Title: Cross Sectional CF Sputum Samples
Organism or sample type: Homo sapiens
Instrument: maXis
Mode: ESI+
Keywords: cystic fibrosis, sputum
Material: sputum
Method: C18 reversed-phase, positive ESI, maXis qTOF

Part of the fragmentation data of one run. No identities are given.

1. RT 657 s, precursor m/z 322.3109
# mass/charge	INTENSITY
97.0520	0.116
110.0597	0.221
111.0657	0.114
166.1337	0.048
184.1138	0.120
184.8915	0.076
192.8742	0.100
198.1274	0.084
202.9043	0.098
213.1190	0.098
214.1201	0.084
222.1837	0.068
226.1183	0.110
237.1118	0.072
247.1616	0.068
252.1368	0.122
268.1602	0.072
279.1432	0.078
304.1789	0.078
320.1728	0.124
320.2974	0.054
320.7885	0.066
322.3122	1.000

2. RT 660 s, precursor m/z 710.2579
# mass/charge	INTENSITY
90.9777	0.069
125.0844	0.077
149.0835	0.080
157.1860	0.086
184.8822	0.075
200.9442	0.079
216.9271	0.069
333.0632	0.089
340.9615	0.070
407.9275	0.069
433.1164	0.104
451.8293	0.070
493.9147	0.085
525.3019	0.079
607.4028	0.078
608.3912	0.086
651.1995	0.089
652.2072	0.079
663.4462	0.074
667.2334	1.000
668.2332	0.359
669.2344	0.635
670.2383	0.139
671.2142	0.109
685.2524	0.102
686.2412	0.081
687.2467	0.093
707.4632	0.080

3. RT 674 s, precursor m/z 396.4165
# mass/charge	INTENSITY
89.0596	0.102
90.9739	0.363
112.0077	0.128
123.1135	0.123
131.0705	0.131
135.0000	0.097
151.0071	0.114
152.0300	0.102
153.0169	0.097
156.1385	0.098
158.9689	0.126
162.0426	0.100
162.9959	0.109
184.8832	0.164
190.0426	0.097
197.0782	0.105
199.8423	0.130
220.9868	0.109
226.9534	0.111
228.2292	0.124
230.9793	0.093
237.0766	0.107
262.0830	0.095
268.3136	0.128
279.1581	0.121
393.2030	0.135
393.2858	0.119
396.4202	1.000

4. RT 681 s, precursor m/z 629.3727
# mass/charge	INTENSITY
80.9483	0.052
90.9737	0.048
133.0885	0.054
147.0134	0.048
161.1389	0.054
184.8963	0.046
184.9179	0.047
200.8587	0.052
208.8937	0.055
215.7936	0.049
223.9541	0.055
226.9571	0.048
240.9867	0.047
305.9625	0.044
322.9344	0.045
331.0042	0.048
343.2347	0.062
360.1060	0.046
361.9115	0.048
367.4044	0.047
370.1301	0.045
493.1034	0.051
496.2663	0.126
497.2702	0.048
553.4637	0.048
572.3383	0.060
613.6981	0.047
629.3719	1.000

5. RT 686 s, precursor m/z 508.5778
# mass/charge	INTENSITY
96.0798	0.046
107.9656	0.039
127.8500	0.050
135.0022	0.041
158.9644	0.052
175.0325	0.043
182.8958	0.051
184.8852	0.045
185.1340	0.043
191.9909	0.041
198.8547	0.043
216.9268	0.073
232.0869	0.041
242.2472	0.042
244.8532	0.042
254.2867	0.039
256.2657	0.048
268.8170	0.037
270.3121	0.043
283.1719	0.044
284.2947	0.064
313.0160	0.044
329.1618	0.038
372.1581	0.040
381.3116	0.045
492.5398	0.068
493.5489	0.039
508.5807	1.000

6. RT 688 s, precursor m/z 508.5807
# mass/charge	INTENSITY
80.9478	0.102
90.9441	0.073
100.1122	0.051
122.0203	0.043
126.0942	0.059
133.0863	0.045
134.0190	0.046
158.9714	0.040
171.0297	0.040
176.0708	0.041
178.0388	0.054
242.2821	0.046
254.2939	0.056
255.2585	0.041
256.2657	0.093
257.3080	0.059
258.2751	0.044
270.3192	0.044
273.0224	0.042
282.3117	0.072
321.2084	0.042
337.0979	0.044
338.1170	0.051
493.1620	0.044
493.5549	0.043
498.5359	0.051
498.9088	0.045
508.5803	1.000

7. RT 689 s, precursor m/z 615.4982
# mass/charge	INTENSITY
87.0457	0.183
102.8701	0.153
118.9679	0.148
147.0105	0.155
166.0955	0.151
176.0634	0.221
177.1069	0.129
196.8650	0.129
206.8970	0.153
216.9239	0.216
217.9259	0.183
218.9160	0.207
226.9548	0.221
247.2432	0.132
253.1136	0.125
254.8275	0.134
258.0235	0.139
261.1399	0.129
303.0052	0.165
312.1322	0.144
312.9229	0.153
321.2386	0.424
322.2425	0.301
323.2541	0.136
374.1471	0.158
443.1323	0.129
457.3087	0.153
615.5026	1.000

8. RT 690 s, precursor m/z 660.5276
# mass/charge	INTENSITY
58.9879	0.214
120.9886	0.263
133.0866	0.275
148.0573	0.302
158.9751	0.206
163.1013	0.195
174.0487	0.218
185.8851	0.260
190.0250	0.221
195.0978	0.237
203.8941	0.260
206.8912	0.240
218.9234	0.260
228.9975	0.267
247.2526	0.221
249.2572	0.252
260.1065	0.229
272.9772	0.198
289.0040	0.202
301.0049	0.286
321.2368	0.840
330.1023	0.290
337.2924	0.210
377.2666	0.534
400.8828	0.244
423.0933	0.218
552.3588	0.252
660.5241	1.000

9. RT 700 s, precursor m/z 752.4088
# mass/charge	INTENSITY
132.1040	0.131
155.1816	0.116
189.0224	0.140
218.1245	0.122
223.8782	0.135
330.1693	0.122
338.9832	0.131
342.8680	0.122
361.2681	0.167
363.0092	0.138
363.2895	0.129
365.0003	0.127
394.7984	0.213
402.0359	0.153
463.0379	0.142
487.3377	0.127
518.8581	0.124
519.9046	0.135
540.9088	0.144
553.0151	0.133
591.8148	0.138
616.7900	0.120
707.2233	0.142
709.2919	0.162
709.3831	1.000
710.3839	0.522
711.3904	0.520
712.3818	0.213

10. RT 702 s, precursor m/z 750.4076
# mass/charge	INTENSITY
61.0762	0.147
65.9840	0.113
104.0101	0.124
174.1243	0.158
184.0715	0.138
216.9219	0.339
217.1103	0.149
230.0179	0.145
286.9320	0.140
307.3036	0.127
311.1418	0.131
313.2669	0.174
349.8709	0.131
352.9640	0.138
354.8937	0.120
364.2534	0.165
380.8086	0.138
389.3005	0.120
424.9344	0.122
433.0745	0.118
434.0679	0.158
541.3309	0.138
555.3094	0.149
606.5673	0.154
709.3810	1.000
710.3886	0.427
711.3796	0.480
712.3813	0.328

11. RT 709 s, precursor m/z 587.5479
# mass/charge	INTENSITY
117.0884	0.103
144.0756	0.139
162.9076	0.127
184.8908	0.145
188.0070	0.091
220.8778	0.081
266.8912	0.105
269.2868	0.086
318.1439	0.068
321.1471	0.087
329.2451	0.109
346.9386	0.115
357.1208	0.078
405.0108	0.081
436.8959	0.060
460.3168	0.060
471.1621	0.080
480.5112	0.058
504.3841	0.070
568.0755	0.099
571.7392	0.095
584.4145	0.081
585.4545	0.064
587.5483	1.000

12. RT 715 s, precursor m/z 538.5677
# mass/charge	INTENSITY
131.1234	0.136
134.0188	0.148
139.1108	0.136
149.0743	0.141
162.9979	0.129
190.0213	0.141
206.8932	0.134
251.9562	0.120
261.2608	0.139
281.2966	0.162
282.2812	1.000
283.2848	0.329
283.3163	0.120
284.2954	0.272
285.2569	0.143
286.3088	0.127
296.8928	0.148
299.3008	0.214
309.1562	0.131
348.9004	0.167
357.1548	0.124
471.3307	0.122
480.3678	0.155
492.5422	0.164
520.5729	0.162
521.6514	0.148
528.9184	0.131
536.5739	0.671

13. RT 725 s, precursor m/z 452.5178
# mass/charge	INTENSITY
105.0017	0.098
135.0033	0.114
145.0654	0.068
173.8986	0.074
184.8818	0.081
196.8615	0.084
212.0375	0.086
214.2461	0.100
216.9197	0.056
216.9460	0.056
223.0078	0.105
226.9466	0.084
235.1228	0.082
235.9648	0.112
242.2860	0.091
243.9370	0.096
246.9861	0.123
248.0901	0.060
256.2597	0.082
282.1299	0.063
291.0511	0.084
293.7024	0.095
312.2610	0.063
317.1665	0.060
393.2008	0.086
432.1849	0.096
432.3461	0.100
452.5144	1.000

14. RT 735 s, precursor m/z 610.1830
# mass/charge	INTENSITY
101.0670	0.085
102.0647	0.090
106.9662	0.166
130.0964	0.087
167.0582	0.108
168.0552	0.085
176.0652	0.113
227.0542	0.086
239.0932	0.443
281.0528	0.126
282.0502	0.106
282.2760	0.164
285.0077	0.292
286.0068	0.090
299.0617	0.367
300.0543	0.137
301.0591	0.103
310.3112	0.178
321.6782	0.086
344.9795	0.265
355.0688	1.000
356.0680	0.401
357.0663	0.407
373.0793	0.119
400.9817	0.087
415.0324	0.121
416.0309	0.160
419.9979	0.179

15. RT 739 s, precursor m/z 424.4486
# mass/charge	INTENSITY
82.9463	0.096
90.9769	0.078
94.0697	0.052
99.0783	0.070
152.9917	0.059
158.9658	0.082
162.9125	0.073
162.9937	0.102
176.0703	0.058
184.8889	0.067
195.9723	0.047
196.0892	0.057
200.0620	0.058
200.1989	0.198
201.1967	0.073
214.0914	0.072
228.2293	0.142
228.2597	0.089
229.1195	0.052
247.0886	0.072
253.9255	0.055
256.2700	0.088
262.8694	0.057
280.1141	0.065
291.0334	0.057
312.3235	0.067
339.8875	0.049
424.4497	1.000

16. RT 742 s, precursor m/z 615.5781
# mass/charge	INTENSITY
80.9447	0.135
136.0840	0.108
163.0015	0.115
167.0578	0.112
190.9431	0.117
200.9545	0.115
214.0072	0.110
216.9216	0.254
226.9490	0.243
227.0421	0.113
230.0142	0.122
241.0907	0.166
255.9762	0.104
282.0693	0.102
284.9781	0.104
285.0138	0.166
296.8618	0.104
299.2986	0.119
300.0631	0.144
312.3308	0.104
337.1665	0.112
342.8739	0.104
351.4185	0.130
370.2296	0.106
412.8496	0.144
429.8937	0.113
434.3526	0.104
615.5773	1.000

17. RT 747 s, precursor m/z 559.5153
# mass/charge	INTENSITY
87.9769	0.116
90.9799	0.113
129.9876	0.182
132.9861	0.116
135.0054	0.124
138.9091	0.120
147.0134	0.165
148.0106	0.139
158.0200	0.193
158.9691	0.116
162.9913	0.131
176.0598	0.118
200.9544	0.120
212.0371	0.122
216.9265	0.195
217.9248	0.116
218.9247	0.173
226.9574	0.311
230.9921	0.129
233.0299	0.124
267.1023	0.124
281.9758	0.139
298.0171	0.221
310.3069	0.133
339.2210	0.116
363.1908	0.120
381.0092	0.141
559.5162	1.000

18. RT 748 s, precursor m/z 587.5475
# mass/charge	INTENSITY
82.9476	0.086
87.9770	0.076
104.0059	0.096
134.0210	0.090
137.8335	0.096
158.9639	0.101
162.0512	0.090
162.9407	0.093
190.9267	0.103
198.8746	0.094
216.9239	0.183
218.9280	0.093
226.9434	0.122
226.9673	0.077
233.0179	0.080
251.9404	0.077
267.0895	0.072
292.8647	0.090
317.1732	0.089
317.2086	0.084
324.0000	0.072
331.0007	0.073
344.1194	0.075
358.3091	0.084
377.1159	0.082
395.0000	0.121
459.3265	0.094
587.5450	1.000

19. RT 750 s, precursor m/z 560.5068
# mass/charge	INTENSITY
89.0637	0.663
117.0928	0.663
120.0017	0.558
135.0009	0.610
136.0076	0.631
153.0913	0.547
158.9611	0.695
162.0503	0.779
162.9961	0.621
176.8073	0.726
190.0145	0.716
191.0193	0.589
198.9897	0.579
206.8932	0.621
216.9224	1.000
226.9580	0.568
232.8954	0.684
240.1359	0.558
243.9437	0.537
253.9236	0.537
281.2992	0.610
282.2804	0.568
296.0166	0.589
298.0277	0.652
359.0283	0.716
461.2688	0.558
537.4056	0.600
547.4616	0.526

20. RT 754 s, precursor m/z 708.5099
# mass/charge	INTENSITY
134.0209	0.108
153.9384	0.126
163.0015	0.099
206.8897	0.090
216.9188	0.186
218.9188	0.103
264.8523	0.131
291.2236	0.103
302.8063	0.095
305.9311	0.090
395.8219	0.139
495.2663	0.386
496.2636	0.267
551.3282	0.719
552.3239	0.171
553.3333	0.166
554.3459	0.094
593.6003	0.107
607.3916	0.771
608.3958	0.312
609.4191	0.123
661.6141	0.095
663.4514	1.000
664.4519	0.344
665.5293	0.107
665.5828	0.094
666.4548	0.107
708.5004	0.139

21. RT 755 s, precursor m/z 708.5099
# mass/charge	INTENSITY
218.9235	0.054
226.8982	0.052
233.0237	0.052
284.9041	0.054
308.9425	0.058
344.8744	0.059
383.1419	0.051
401.1272	0.056
416.9958	0.055
439.2464	0.053
440.2052	0.079
460.9778	0.059
495.2637	0.554
496.2718	0.160
497.2656	0.084
527.9808	0.052
534.7949	0.052
550.4742	0.065
551.3286	0.536
552.3284	0.287
553.3262	0.060
607.3904	1.000
608.3875	0.484
609.3851	0.126
663.4495	0.683
664.4510	0.348
665.4578	0.174
686.4790	0.064

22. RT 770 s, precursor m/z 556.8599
# mass/charge	INTENSITY
82.9439	0.333
148.9576	0.417
158.9634	0.756
162.0485	0.442
163.0040	0.346
175.0273	0.404
184.8853	0.461
204.0349	0.346
206.8905	0.449
216.9220	1.000
224.0952	0.314
226.0845	0.404
226.9519	0.711
254.2868	0.353
255.2315	0.391
274.0803	0.314
278.9130	0.378
284.8169	0.397
285.3237	0.397
287.3488	0.404
292.1164	0.410
296.9027	0.346
365.2013	0.353
441.1234	0.455
462.3832	0.340
494.5831	0.429
508.5426	0.353
544.7571	0.359

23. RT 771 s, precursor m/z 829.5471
# mass/charge	INTENSITY
97.0643	0.086
124.0884	0.066
125.0913	0.062
148.0821	0.067
149.0838	0.077
164.0181	0.072
164.1158	0.066
165.1123	0.348
166.0975	1.000
167.0995	0.254
168.1087	0.099
184.0751	0.060
216.9221	0.063
218.9191	0.085
226.9459	0.147
233.0206	0.090
243.9426	0.069
252.8748	0.061
265.9629	0.081
298.9716	0.072
302.0145	0.064
313.9627	0.065
342.8698	0.061
354.8986	0.066
362.9329	0.076
422.8781	0.062
453.8478	0.100
770.5052	0.061

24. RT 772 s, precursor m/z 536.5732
# mass/charge	INTENSITY
80.9464	0.119
82.9475	0.108
111.0442	0.108
115.1048	0.101
147.0143	0.168
156.9994	0.106
162.9988	0.178
175.0403	0.088
208.8899	0.108
214.2455	0.096
216.9257	0.190
218.9401	0.113
222.2183	0.087
226.8412	0.105
226.9460	0.108
245.9586	0.096
264.8488	0.100
280.2756	0.118
282.2806	0.366
283.2815	0.219
284.2930	0.180
296.0571	0.100
299.3395	0.105
361.1740	0.098
402.2267	0.098
411.4608	0.087
517.1154	0.088
536.5759	1.000

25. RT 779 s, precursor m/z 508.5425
# mass/charge	INTENSITY
80.9463	0.049
87.9768	0.058
107.9697	0.047
124.0949	0.064
129.9647	0.059
134.0185	0.055
176.0627	0.056
184.8825	0.051
204.0802	0.056
210.0558	0.079
216.9290	0.066
226.9550	0.069
234.8966	0.047
252.1861	0.059
252.8766	0.048
255.9758	0.047
256.2618	0.102
282.2760	0.048
324.3143	0.047
326.8898	0.051
338.1706	0.046
444.5141	0.046
473.4339	0.054
473.7670	0.051
478.8387	0.049
497.8773	0.057
505.8667	0.047
508.5404	1.000

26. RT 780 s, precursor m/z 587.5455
# mass/charge	INTENSITY
90.9772	0.151
123.0453	0.120
147.0145	0.098
158.9649	0.088
162.0459	0.092
176.0623	0.140
184.8852	0.145
198.8630	0.193
226.9510	0.183
250.8116	0.104
269.2929	0.088
274.0801	0.106
275.2233	0.120
284.2969	0.102
304.8330	0.094
309.1905	0.094
315.1931	0.130
326.9006	0.116
363.1979	0.108
381.0476	0.122
389.1657	0.100
395.1177	0.098
400.1441	0.104
415.3166	0.112
459.3187	0.096
524.5966	0.116
585.5917	0.100
587.5453	1.000

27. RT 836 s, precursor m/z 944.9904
# mass/charge	INTENSITY
132.9872	0.605
135.0030	0.605
336.0684	0.535
366.1287	0.477
568.1745	0.477
659.6057	0.488
661.7824	0.384
681.0364	0.570
694.5862	0.767
696.8409	0.384
741.7753	0.523
747.7212	0.628
751.5801	0.419
767.0880	0.628
782.6595	0.407
804.8433	0.488
809.7799	0.384
818.7368	0.500
821.8968	0.512
834.5630	0.454
854.7256	0.767
858.6127	0.581
866.5530	0.512
886.7708	0.546
908.6294	0.512
939.1119	0.639
942.0322	0.407
944.9949	1.000
